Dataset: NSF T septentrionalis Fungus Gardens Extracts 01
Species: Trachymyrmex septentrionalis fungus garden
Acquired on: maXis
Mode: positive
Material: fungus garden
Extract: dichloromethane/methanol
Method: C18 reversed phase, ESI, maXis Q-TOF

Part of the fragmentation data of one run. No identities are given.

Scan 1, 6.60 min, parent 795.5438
{"data": {"795.5495": 100,"497.2708": 10,"498.2899": 10,"481.2880": 6,"499.2949": 6,"599.4993": 6,"589.0660": 5,"513.2764": 5,"478.3219": 5,"268.8145": 4,"635.4106": 4,"487.1410": 4,"433.2976": 4,"636.2465": 4,"502.3407": 4,"641.1696": 4,"314.2230": 4,"617.0040": 4,"776.3544": 4,"792.4484": 4,"735.4095": 4,"600.1321": 4,"593.2471": 4,"319.2238": 3,"493.1317": 3,"497.3341": 3,"386.9834": 3,"446.2784": 3}}

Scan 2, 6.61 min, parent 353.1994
{"data": {"335.1913": 100,"353.1967": 75,"336.1892": 43,"317.1793": 34,"200.1278": 31,"182.1218": 23,"315.1666": 15,"224.1219": 15,"313.2444": 13,"321.2094": 12,"351.2561": 12,"294.2393": 12,"318.1803": 11,"241.0722": 11,"313.2051": 11,"351.3008": 10,"333.2889": 10,"201.9545": 9,"195.1180": 9,"310.9144": 9,"335.2376": 9,"268.8887": 8,"270.1455": 8,"270.2729": 8,"350.3145": 8,"334.2762": 7,"331.1345": 6,"305.1484": 5}}

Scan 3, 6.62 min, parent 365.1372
{"data": {"347.1508": 100,"184.0782": 64,"199.9710": 58,"330.1491": 56,"331.1498": 45,"308.3018": 44,"348.1561": 44,"352.3250": 42,"257.2302": 40,"222.9831": 37,"181.0593": 36,"329.1331": 35,"276.9063": 32,"349.1588": 32,"312.1237": 31,"184.8293": 28,"282.9008": 28,"359.2508": 28,"310.8209": 27,"337.1942": 22,"173.2210": 15}}

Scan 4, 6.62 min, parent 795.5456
{"data": {"795.5441": 100,"477.0344": 5,"703.2693": 5,"669.7737": 5,"497.2842": 4,"539.6387": 3,"779.7605": 3,"562.2590": 3,"705.4449": 3,"412.2111": 3,"377.2385": 3,"596.0887": 3,"695.0240": 3,"759.3602": 3,"755.2997": 3,"400.7661": 3,"779.2570": 3,"424.2924": 2,"497.2049": 2,"741.4138": 2,"757.3055": 2,"737.3409": 2,"738.0536": 2,"468.2049": 2,"493.1147": 2,"423.1373": 2,"654.6260": 2,"376.2444": 2}}

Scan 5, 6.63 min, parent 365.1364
{"data": {"329.1441": 100,"347.1537": 46,"260.1596": 34,"311.1306": 32,"279.1847": 26,"220.0644": 25,"247.1505": 25,"347.2322": 24,"203.1096": 23,"264.0588": 20,"312.9415": 20,"308.2961": 19,"168.8553": 16,"330.1429": 16,"285.1788": 15,"313.1338": 14}}

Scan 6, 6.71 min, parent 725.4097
{"data": {"725.4064": 100,"447.0096": 7,"374.8508": 6,"556.1663": 6,"487.3419": 6,"627.2866": 6,"292.1301": 6,"582.0566": 6,"369.9284": 6,"393.1395": 5,"506.4117": 5,"407.1235": 5,"671.2066": 5,"407.1994": 5,"509.3217": 4,"560.2853": 4,"341.0520": 4,"591.2036": 4,"579.3616": 4,"390.9274": 4,"407.0617": 4,"219.2122": 4,"467.2176": 4,"468.1476": 3,"582.2552": 3,"365.1251": 3,"429.7743": 3,"532.1547": 3}}

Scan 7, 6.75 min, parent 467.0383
{"data": {"300.0538": 100,"334.9032": 23,"257.0313": 18,"203.9948": 17,"345.1967": 16,"339.0547": 15,"314.9372": 14,"311.0944": 14,"339.2254": 14,"350.0802": 14,"351.1234": 13,"329.9312": 13,"356.0927": 13,"374.2415": 12,"446.1856": 12,"420.6594": 12,"301.0570": 10,"290.0174": 9,"449.1129": 9,"267.0620": 8,"341.0157": 8,"267.0342": 8,"447.1020": 8,"452.9770": 7,"300.1535": 5,"451.8860": 5}}

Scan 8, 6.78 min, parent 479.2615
{"data": {"479.2641": 100,"322.1743": 11,"313.1226": 10,"288.0756": 9,"397.0247": 8,"417.2870": 8,"202.9279": 8,"207.0693": 8,"343.1189": 7,"337.2048": 7,"283.0362": 7,"462.1977": 7,"360.2484": 6,"382.3361": 6,"419.8324": 6,"220.1774": 5,"293.0530": 5,"169.9919": 4,"311.1645": 4,"252.8317": 4,"255.1705": 4,"353.1948": 4,"408.0775": 3,"425.1057": 3,"417.1699": 3}}

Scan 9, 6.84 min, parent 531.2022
{"data": {"531.2024": 100,"495.2253": 70,"413.1447": 36,"496.2296": 26,"285.1009": 21,"451.3323": 12,"303.1128": 10,"414.1516": 9,"324.2292": 8,"452.3351": 7,"343.2074": 5,"295.1709": 5,"361.2771": 5,"367.1410": 5,"360.1510": 4,"351.1449": 4,"513.2823": 4,"495.2961": 4,"497.0912": 4,"211.1286": 4,"267.0934": 4,"338.2136": 4,"371.2498": 4,"433.2834": 4,"432.1730": 3,"249.1205": 3,"337.0098": 3,"529.3139": 3}}

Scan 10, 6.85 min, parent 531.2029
{"data": {"495.2222": 100,"531.2003": 100,"285.1031": 46,"413.1492": 36,"496.2349": 30,"451.3298": 20,"303.1089": 15,"452.3357": 14,"321.0972": 10,"268.1669": 10,"267.0862": 9,"497.2350": 9,"370.2352": 8,"174.1303": 8,"473.2646": 7,"236.1482": 6,"366.1749": 6,"385.2070": 6,"464.0099": 6,"414.1600": 5,"504.0810": 5,"324.2491": 5,"468.3042": 5,"399.1057": 5,"235.0454": 5,"451.2184": 5,"195.1121": 4,"367.1616": 4}}

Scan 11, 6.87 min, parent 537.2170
{"data": {"479.2627": 100,"480.2595": 27,"452.3351": 15,"241.1189": 8,"340.2918": 8,"336.9152": 8,"316.8789": 7,"347.9946": 6,"482.1540": 6,"535.4175": 6,"366.1375": 6,"415.1306": 5,"478.0395": 5,"223.1017": 5,"362.1597": 5,"387.1229": 5,"378.8661": 5,"313.1108": 5,"262.1418": 5,"475.2088": 4,"535.2034": 4,"273.1514": 4,"437.0837": 4,"399.1167": 4,"453.3581": 4,"495.2157": 4,"481.2689": 3,"348.0616": 3}}

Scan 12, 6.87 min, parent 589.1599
{"data": {"531.2021": 100,"533.2030": 35,"532.1978": 28,"495.2262": 23,"218.0994": 20,"214.1202": 17,"288.8835": 15,"418.9745": 15,"541.1852": 15,"491.1728": 14,"531.5259": 13,"289.0943": 13,"395.1497": 13,"388.0533": 13,"462.1082": 12,"471.2490": 12,"430.8685": 11,"520.1790": 11,"269.8955": 11,"367.9951": 10,"531.1053": 10,"568.3113": 10,"426.1130": 10,"174.1267": 10,"475.0179": 9,"518.1038": 9,"286.0988": 9,"223.0286": 8}}

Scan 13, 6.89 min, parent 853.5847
{"data": {"853.5869": 100,"479.2707": 4,"807.9894": 3,"525.2714": 3,"218.9976": 3,"495.2190": 3,"683.6205": 3,"814.3530": 3,"547.7477": 3,"263.0540": 2,"301.1969": 2,"498.3039": 2,"503.0854": 2,"575.5053": 2,"256.1631": 2,"775.2036": 2,"778.1520": 2,"531.1976": 2,"366.1493": 2,"601.5095": 2,"749.4985": 2,"480.2909": 2,"793.5212": 2,"467.1979": 2,"574.7147": 2,"535.2981": 2,"568.1943": 2,"441.1848": 2}}

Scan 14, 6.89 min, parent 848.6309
{"data": {"808.0065": 100,"479.2575": 51,"251.1800": 36,"681.3958": 30,"375.2002": 29,"244.0352": 28,"622.4456": 27,"555.5947": 26,"584.8184": 26,"309.2250": 26,"568.3082": 26,"275.0479": 25,"299.2696": 24,"341.2051": 24,"420.9754": 24,"660.2042": 23,"402.8000": 22,"507.0739": 22,"333.9698": 21,"809.0021": 21,"656.1826": 21,"845.5776": 20,"642.1049": 19,"670.8650": 19,"703.4064": 19,"808.0727": 19,"757.8242": 19,"728.0870": 18}}

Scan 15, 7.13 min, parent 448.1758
{"data": {"404.1853": 100,"406.1821": 18,"232.0417": 16,"345.1744": 10,"238.1437": 10,"405.1874": 10,"179.1134": 10,"277.2338": 10,"353.1945": 10,"445.3220": 9,"243.9736": 9,"247.2099": 9,"407.0406": 8,"233.0376": 8,"333.1707": 8,"339.2575": 7,"229.1977": 7,"448.1729": 7,"276.1499": 7,"320.2313": 7,"446.3869": 6,"348.3880": 6,"305.0933": 5,"186.0355": 5,"397.1658": 5,"280.1925": 3}}

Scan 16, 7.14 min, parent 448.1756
{"data": {"404.1842": 100,"405.1881": 39,"448.1719": 37,"232.0438": 24,"406.1917": 20,"331.1707": 19,"241.1058": 14,"196.0988": 13,"357.2379": 12,"208.1165": 12,"240.1485": 12,"251.0212": 12,"330.8736": 11,"287.1971": 9,"389.2041": 9,"321.2624": 9,"377.2309": 9,"347.2579": 8,"239.1377": 8,"293.9797": 8,"422.2162": 7,"332.1597": 6,"410.2912": 5,"230.0629": 5,"413.1537": 4}}

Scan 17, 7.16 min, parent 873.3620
{"data": {"448.1748": 100,"404.1825": 43,"449.1771": 23,"405.1891": 14,"450.1756": 9,"406.1826": 6,"449.2176": 3,"581.9868": 2,"399.2339": 2}}

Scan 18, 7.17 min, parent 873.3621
{"data": {"448.1744": 100,"449.1777": 19,"404.1862": 14,"450.1766": 8,"405.1883": 4}}

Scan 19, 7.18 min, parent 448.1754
{"data": {"448.1766": 100,"404.1868": 47,"405.1867": 7,"232.0370": 6,"336.6620": 5,"201.1622": 5,"287.2502": 4,"255.2097": 4,"362.0713": 4,"233.1743": 4,"191.1409": 3,"325.2475": 3,"446.3620": 3,"191.1068": 3,"299.2420": 3,"269.1274": 3,"375.1915": 3,"244.1793": 3,"268.1784": 3,"260.0872": 3,"431.1271": 3,"289.1301": 3,"366.3294": 3,"253.1915": 3,"288.2024": 3,"445.4399": 3,"303.2301": 3,"269.1984": 3}}

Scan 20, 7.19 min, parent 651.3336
{"data": {"651.3354": 100,"520.1163": 6,"448.1691": 4,"226.1181": 3,"348.9483": 3,"610.3132": 3,"219.1728": 3,"310.1426": 3,"260.1290": 3,"448.0884": 3,"594.0503": 3,"513.2339": 3,"510.6746": 3,"259.9959": 3,"306.9322": 3,"355.2025": 3,"466.3078": 3,"449.1811": 2,"395.8840": 2,"375.1888": 2,"531.1954": 2,"631.3539": 2,"281.2481": 2,"452.7171": 2,"608.4238": 2,"177.1118": 2,"189.0896": 2,"250.0771": 2}}

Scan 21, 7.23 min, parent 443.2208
{"data": {"272.0590": 100,"210.0578": 97,"228.0681": 49,"382.2075": 48,"184.0436": 37,"383.2166": 33,"186.0801": 29,"190.1619": 18,"245.1519": 18,"441.2631": 17,"269.1956": 15,"230.0597": 15,"187.0811": 14,"239.0822": 14,"313.0706": 13,"197.1356": 13,"384.2174": 13,"270.0831": 12,"394.1950": 12,"229.0706": 12,"248.1149": 12,"331.1680": 12,"273.0713": 11,"309.1825": 11,"396.3004": 11,"208.1337": 10,"255.1777": 10,"257.1996": 10}}

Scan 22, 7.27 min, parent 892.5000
{"data": {"467.3119": 100,"468.3145": 29,"448.1773": 14,"449.1828": 4,"469.3212": 4,"629.3551": 2,"404.1826": 2}}

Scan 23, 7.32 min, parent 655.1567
{"data": {"354.9455": 100,"356.9396": 30,"355.9482": 21,"325.2035": 17,"321.2430": 17,"503.3134": 14,"457.2118": 13,"323.2022": 13,"295.1474": 12,"319.2216": 12,"451.1082": 12,"402.1147": 11,"533.3165": 11,"410.1217": 11,"269.2460": 11,"239.2423": 10,"333.9903": 10,"355.1721": 10,"339.0701": 10,"322.2463": 10,"263.2335": 10,"291.1216": 10,"389.2156": 9,"568.0163": 9,"608.4349": 9,"324.2020": 9,"562.9509": 9,"474.9471": 9}}

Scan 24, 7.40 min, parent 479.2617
{"data": {"350.1521": 100,"189.0497": 95,"479.2597": 67,"367.1385": 66,"317.1510": 38,"351.1591": 34,"301.1595": 28,"366.1314": 19,"368.1372": 16,"369.1352": 16,"187.0254": 15,"318.1653": 15,"319.1761": 14,"188.0348": 14,"353.2049": 13,"283.0972": 13,"243.0538": 12,"238.0346": 11,"207.0420": 11,"310.1425": 10,"206.0369": 10,"264.2247": 10,"239.1721": 10,"237.1275": 10,"184.0930": 9,"463.1398": 9,"205.0289": 9,"442.1510": 9}}

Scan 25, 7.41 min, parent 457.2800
{"data": {"295.1700": 100,"277.1615": 76,"179.0531": 21,"296.1765": 21,"201.1245": 9,"438.3030": 8,"181.0518": 6,"278.1629": 5,"454.2709": 5,"279.1643": 5,"239.1456": 5,"217.1991": 4,"455.1865": 4,"217.1204": 4,"259.2006": 3,"297.1687": 3,"257.1098": 3,"377.2027": 3,"210.0564": 3,"337.2115": 3,"240.1371": 3,"207.1193": 3,"317.1681": 3,"295.2265": 3,"229.1606": 3,"425.3184": 3,"182.0432": 3,"399.0717": 3}}

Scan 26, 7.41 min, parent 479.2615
{"data": {"350.1519": 100,"189.0524": 80,"367.1361": 61,"318.1613": 41,"479.2581": 40,"351.1543": 34,"205.0279": 28,"319.1700": 26,"206.0414": 16,"317.1554": 15,"301.1605": 14,"368.1424": 12,"366.1275": 11,"255.0113": 9,"183.0772": 9,"371.2183": 9,"320.1563": 8,"238.0311": 8,"175.1077": 7,"279.1735": 7,"293.2231": 6,"385.2293": 6,"256.0178": 6,"369.1281": 6,"172.0780": 6,"191.0314": 6,"300.0481": 6,"382.9712": 5}}

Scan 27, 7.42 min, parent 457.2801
{"data": {"295.1707": 100,"277.1622": 83,"296.1758": 24,"179.0536": 19,"278.1628": 17,"297.1745": 4,"279.1631": 3,"282.9281": 3,"239.1432": 3,"240.1440": 3,"243.1707": 2,"227.1794": 2,"355.8316": 2,"211.0516": 2,"375.1815": 2}}

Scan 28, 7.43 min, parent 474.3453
{"data": {"295.1724": 100,"277.1602": 41,"296.1728": 20,"229.1602": 13,"216.1465": 9,"303.2348": 9,"297.1709": 9,"432.1450": 8,"360.0830": 6,"173.0954": 5,"345.2565": 5,"183.0410": 5,"367.1354": 5,"179.0450": 5,"381.1255": 5,"275.1804": 5,"315.2442": 5,"372.2946": 5,"395.1708": 5,"329.2248": 5,"425.2131": 5,"459.2310": 5,"376.0354": 4,"331.1603": 4,"326.2575": 4,"414.4004": 4,"376.9455": 4,"228.9745": 4}}

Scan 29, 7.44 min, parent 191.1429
{"data": {"191.1444": 100,"175.1118": 15,"173.1013": 4,"176.1165": 3}}

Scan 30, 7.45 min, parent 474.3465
{"data": {"295.1732": 100,"277.1576": 55,"296.1797": 39,"325.2105": 14,"190.1664": 13,"410.0840": 13,"211.0594": 12,"439.1789": 12,"179.0562": 11,"235.0444": 11,"217.1542": 11,"472.4381": 11,"293.2033": 10,"306.9611": 10,"192.1035": 10,"239.1382": 10,"367.2735": 9,"391.1137": 9,"317.2437": 9,"335.3893": 9,"215.1027": 8,"278.1611": 8,"379.1951": 8,"218.1563": 8,"388.2469": 8,"373.1104": 8,"471.3091": 8,"234.1985": 7}}

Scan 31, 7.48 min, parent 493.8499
{"data": {"371.2381": 100,"447.2879": 97,"228.0704": 63,"313.1984": 63,"478.3006": 61,"230.0625": 60,"191.1496": 60,"216.1407": 59,"209.1203": 59,"358.1673": 54,"363.1104": 54,"391.2600": 54,"331.2103": 52,"277.1661": 48,"340.2049": 43,"307.2095": 43,"379.2265": 43,"239.1528": 42,"307.1758": 42,"477.1895": 41,"309.0889": 40,"184.0733": 39,"381.1682": 38,"343.0269": 37,"473.3335": 36,"291.2158": 35,"378.1796": 34,"446.2868": 32}}

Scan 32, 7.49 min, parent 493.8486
{"data": {"357.1683": 100,"389.2587": 97,"255.1576": 87,"329.2043": 86,"390.2494": 80,"445.2823": 76,"377.1860": 69,"449.3058": 67,"326.2137": 66,"405.2263": 58,"448.3019": 58,"350.2260": 57,"339.7103": 56,"307.1384": 55,"376.7066": 55,"310.1918": 54,"371.2375": 53,"459.8034": 51,"258.1095": 51,"255.0125": 49,"269.1343": 49,"301.2471": 49,"364.3884": 47,"429.2796": 45,"324.0131": 43,"391.1170": 43,"275.1183": 42,"373.1970": 41}}

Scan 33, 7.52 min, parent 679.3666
{"data": {"679.3668": 100,"283.2625": 45,"376.2436": 37,"359.1934": 16,"377.2481": 9,"341.1804": 8,"240.1069": 7,"309.2767": 6,"284.2678": 6,"345.1888": 6,"481.2598": 5,"184.0821": 5,"560.3193": 5,"375.2518": 5,"378.2272": 4,"639.0135": 4,"645.7013": 4,"354.1978": 4,"190.1184": 4,"644.4151": 4,"325.2151": 4,"349.2850": 4,"188.0997": 4,"449.2340": 4,"378.2641": 4,"502.3277": 4,"283.3245": 4,"593.1631": 4}}

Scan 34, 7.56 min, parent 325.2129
{"data": {"186.2227": 100,"325.2159": 92,"198.9597": 48,"184.2064": 46,"308.1193": 36,"291.2831": 35,"185.0559": 34,"203.1393": 25,"212.1542": 25,"317.2600": 23,"237.0807": 23,"242.2978": 22,"171.9857": 18}}

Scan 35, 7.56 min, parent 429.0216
{"data": {"262.0343": 100,"263.0368": 21,"234.0384": 13,"359.1853": 9,"167.9960": 6,"264.0243": 6,"427.3187": 6,"191.1745": 6,"285.2551": 5,"377.2058": 5,"200.0540": 5,"166.9911": 5,"427.4188": 5,"232.9105": 4,"207.2062": 4,"179.9946": 4,"286.1885": 4,"409.3047": 4,"271.1683": 4,"367.2525": 4,"205.0449": 4,"188.1506": 4,"396.2581": 4,"360.1964": 3,"178.8631": 3,"371.2871": 3,"326.2077": 3,"216.1283": 3}}

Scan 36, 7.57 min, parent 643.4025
{"data": {"359.1840": 100,"341.1812": 72,"360.1950": 38,"342.1861": 35,"283.2675": 24,"377.1961": 23,"232.1188": 19,"357.1982": 16,"284.2640": 16,"279.1255": 14,"219.1039": 14,"310.2863": 14,"454.2868": 14,"570.2883": 13,"243.1317": 12,"194.9515": 12,"303.1565": 12,"336.2879": 12,"463.2530": 12,"309.2733": 11,"333.1880": 11,"375.2053": 11,"603.3570": 11,"336.1983": 10,"418.1671": 10,"580.3182": 10,"341.2361": 10,"528.0455": 10}}

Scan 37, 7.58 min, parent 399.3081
{"data": {"399.3083": 100,"359.1938": 35,"341.1797": 18,"337.2011": 13,"211.0301": 8,"375.1629": 8,"297.2238": 7,"251.1870": 6,"165.0885": 6,"360.1949": 6,"361.1859": 6,"265.1890": 6,"381.0094": 6,"377.2105": 5,"263.1297": 5,"397.2950": 5,"303.1153": 5,"368.9872": 5,"370.1003": 5,"350.0204": 5,"309.2753": 5,"253.1564": 5,"308.1189": 5,"324.2645": 4,"260.1671": 4,"369.1694": 4,"341.1084": 4,"189.0271": 4}}

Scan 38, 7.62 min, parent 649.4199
{"data": {"347.1936": 100,"348.2043": 27,"345.1638": 10,"381.1893": 8,"343.2355": 6,"647.3505": 6,"575.7093": 6,"647.4829": 6,"297.2789": 5,"342.1856": 5,"344.2128": 5,"216.1812": 5,"647.4326": 5,"284.2740": 5,"325.2171": 5,"499.2309": 5,"363.3447": 5,"245.2284": 5,"419.3131": 5,"360.2304": 5,"613.2755": 4,"335.2146": 4,"285.2601": 4,"267.2629": 4,"571.9732": 4,"197.0625": 4,"309.2968": 4,"349.1749": 4}}

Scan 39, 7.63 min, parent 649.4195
{"data": {"347.1916": 100,"309.2770": 30,"341.1843": 15,"587.3677": 14,"348.1575": 13,"348.1969": 13,"169.0611": 13,"426.2902": 12,"583.7530": 11,"402.9829": 11,"326.2161": 11,"313.1050": 9,"325.2075": 9,"317.1276": 9,"264.9733": 9,"582.3075": 9,"174.1095": 8,"311.2845": 8,"363.1719": 8,"597.3004": 8,"353.3172": 8,"511.2527": 8,"394.1784": 7,"367.2015": 7,"479.2726": 7,"214.0915": 7,"349.2754": 7,"366.1913": 7}}

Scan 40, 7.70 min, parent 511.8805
{"data": {"509.2745": 100,"505.3272": 98,"313.1976": 83,"389.2533": 80,"447.2886": 76,"508.2671": 54,"510.2840": 38,"348.1866": 34,"446.2749": 33,"449.7133": 30,"428.9853": 29,"377.2208": 28,"475.1783": 28,"432.1871": 28,"479.2865": 28,"363.2262": 25,"262.2158": 25,"450.2306": 25,"388.2417": 24,"233.1752": 23,"332.2074": 23,"429.2971": 23,"452.2167": 23,"469.3305": 23,"505.2832": 23,"366.2463": 23,"385.2575": 23,"448.2981": 23}}

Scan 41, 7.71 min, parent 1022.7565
{"data": {"507.2661": 100,"325.2142": 75,"276.2030": 70,"240.9731": 68,"349.2449": 66,"916.9778": 66,"682.1893": 65,"175.1343": 61,"443.2907": 60,"908.3787": 57,"721.4891": 57,"718.0722": 56,"968.2234": 56,"530.0331": 55,"417.1472": 55,"329.2453": 54,"1022.7572": 54,"215.1591": 52,"583.7739": 51,"489.1481": 51,"327.9484": 50,"903.5292": 49,"408.1271": 47,"575.0074": 47,"849.4491": 47,"417.3233": 47,"457.0944": 47,"879.7496": 45}}

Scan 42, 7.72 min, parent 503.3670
{"data": {"377.2003": 100,"233.1798": 71,"501.3272": 71,"390.0235": 62,"333.1540": 58,"191.1475": 57,"278.1137": 55,"503.3614": 53,"359.1866": 49,"300.1428": 47,"223.0607": 45,"203.0760": 44,"343.3009": 44,"249.1056": 41,"326.2264": 41,"335.1877": 40,"415.7797": 39,"187.1498": 37,"362.0412": 35,"249.0549": 35,"361.1968": 35,"390.1650": 34,"457.2181": 34,"251.1815": 33,"461.0565": 33,"357.0593": 30,"284.2043": 29,"463.3445": 29}}

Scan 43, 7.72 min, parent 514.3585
{"data": {"389.2484": 100,"447.2925": 78,"505.3380": 51,"371.2387": 36,"331.2043": 33,"506.3419": 30,"313.1920": 28,"511.3041": 27,"448.3024": 20,"238.1168": 17,"445.2778": 16,"493.1781": 14,"293.0960": 13,"359.1898": 13,"400.0984": 13,"404.2065": 12,"387.2254": 12,"351.1587": 11,"430.0932": 11,"503.3199": 11,"429.2927": 11,"355.2003": 10,"386.0807": 10,"457.2990": 10,"327.1082": 10,"355.1139": 10,"372.2334": 10,"256.8192": 9}}

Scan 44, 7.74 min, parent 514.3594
{"data": {"389.2547": 100,"447.2878": 60,"505.3375": 48,"429.2775": 41,"331.2102": 37,"313.1992": 36,"448.2900": 35,"506.3403": 30,"371.2387": 23,"390.2484": 17,"233.1754": 15,"273.1654": 14,"511.2998": 14,"230.0651": 13,"347.2100": 12,"383.2159": 12,"481.3017": 12,"487.3240": 12,"475.1137": 11,"371.2109": 11,"353.2238": 11,"382.3127": 11,"270.9744": 11,"391.1243": 11,"419.1025": 10,"271.1517": 10,"314.1982": 10,"457.2885": 9}}

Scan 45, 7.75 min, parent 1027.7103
{"data": {"1027.7113": 100,"724.3476": 5,"725.3506": 4,"723.3473": 4,"783.4545": 4,"723.5447": 3,"618.8052": 3,"576.5020": 3,"569.1758": 3,"1025.5364": 3,"918.3729": 3,"233.1737": 3,"666.4142": 3,"377.1674": 3,"343.2230": 3,"665.4403": 3,"246.1093": 2,"952.3718": 2,"1001.4412": 2,"823.2450": 2,"896.2738": 2,"1025.6361": 2,"394.0566": 2,"545.1234": 2,"478.3438": 2,"680.5795": 2,"556.2346": 2,"643.3671": 2}}

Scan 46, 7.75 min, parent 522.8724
{"data": {"389.2484": 100,"520.2687": 88,"377.2027": 75,"506.3459": 69,"520.3365": 67,"447.2964": 62,"359.1516": 58,"505.3381": 55,"448.2954": 54,"516.0562": 51,"313.2040": 51,"198.1136": 48,"522.8658": 43,"381.2069": 42,"223.1181": 40,"221.1184": 39,"215.1305": 38,"289.1414": 38,"438.2405": 38,"281.1631": 37,"451.4933": 37,"447.4771": 37,"226.0510": 36,"300.0157": 36,"504.2839": 36,"249.1557": 36,"483.1812": 35,"409.2249": 34}}

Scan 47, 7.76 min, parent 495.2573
{"data": {"366.1453": 100,"495.2585": 38,"307.1049": 28,"317.1530": 25,"382.1195": 24,"363.1806": 24,"383.1285": 24,"351.1502": 21,"441.2064": 19,"339.1683": 18,"189.0526": 18,"257.2239": 17,"334.1534": 16,"364.1796": 15,"201.0883": 15,"324.1597": 14,"266.2207": 14,"333.1480": 14,"269.0920": 14,"247.1982": 13,"460.8241": 13,"355.2076": 12,"264.0817": 11,"185.1013": 11,"206.0348": 10,"342.1844": 10,"277.1186": 10,"360.2153": 9}}

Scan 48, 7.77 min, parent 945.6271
{"data": {"643.4052": 100,"359.1884": 89,"377.2005": 75,"661.4144": 68,"644.4072": 43,"662.4167": 31,"360.1899": 19,"341.1761": 13,"679.4191": 13,"645.4100": 10,"680.4221": 8,"378.2026": 7,"663.4140": 6,"395.2153": 5,"682.6316": 5,"342.1904": 4,"617.4311": 4,"643.2968": 4,"646.4343": 3,"647.3791": 3,"762.5158": 3,"695.6932": 3,"627.4159": 3,"377.1498": 3,"886.9984": 3,"790.4122": 3,"210.1014": 2,"662.7054": 2}}

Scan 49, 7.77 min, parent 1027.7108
{"data": {"1027.7112": 100,"467.3157": 7,"665.3857": 5,"700.6760": 4,"990.5936": 4,"727.4291": 4,"723.3359": 4,"598.0717": 3,"666.3823": 3,"217.1706": 3,"736.4117": 3,"911.4246": 3,"524.3901": 3,"280.9366": 3,"481.2475": 3,"743.4836": 3,"904.5229": 3,"551.2348": 3,"478.3607": 3,"974.5499": 3,"444.1924": 3,"972.9501": 3,"722.3038": 3,"295.1178": 3,"460.2414": 3,"515.2631": 3,"1002.4742": 3,"909.4628": 2}}

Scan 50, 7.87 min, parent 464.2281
{"data": {"299.0641": 100,"300.0642": 25,"259.1816": 23,"185.0984": 20,"255.2186": 19,"405.3461": 18,"301.0625": 18,"322.7385": 17,"226.0385": 17,"207.0332": 16,"362.2108": 15,"340.2428": 15,"299.1919": 14,"446.2091": 14,"225.0409": 14,"461.3033": 14,"381.2525": 14,"446.1111": 14,"383.3137": 14,"231.1815": 13,"167.9922": 13,"258.1651": 13,"285.0040": 13,"365.3224": 13,"286.0088": 12,"276.1284": 12,"298.1308": 11,"447.2090": 11}}

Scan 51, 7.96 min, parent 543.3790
{"data": {"447.2922": 100,"505.3327": 90,"389.2493": 78,"331.2062": 77,"233.1737": 44,"390.2562": 33,"371.2475": 30,"448.2921": 30,"316.1886": 25,"313.1948": 25,"506.3465": 22,"236.0882": 21,"333.2068": 20,"390.7022": 20,"507.3279": 19,"369.2465": 18,"263.2307": 17,"479.3313": 17,"232.0558": 17,"295.1536": 17,"245.0727": 16,"315.0459": 16,"424.9115": 15,"175.1134": 15,"391.2672": 15,"505.4649": 14,"273.1602": 13,"429.2749": 12}}
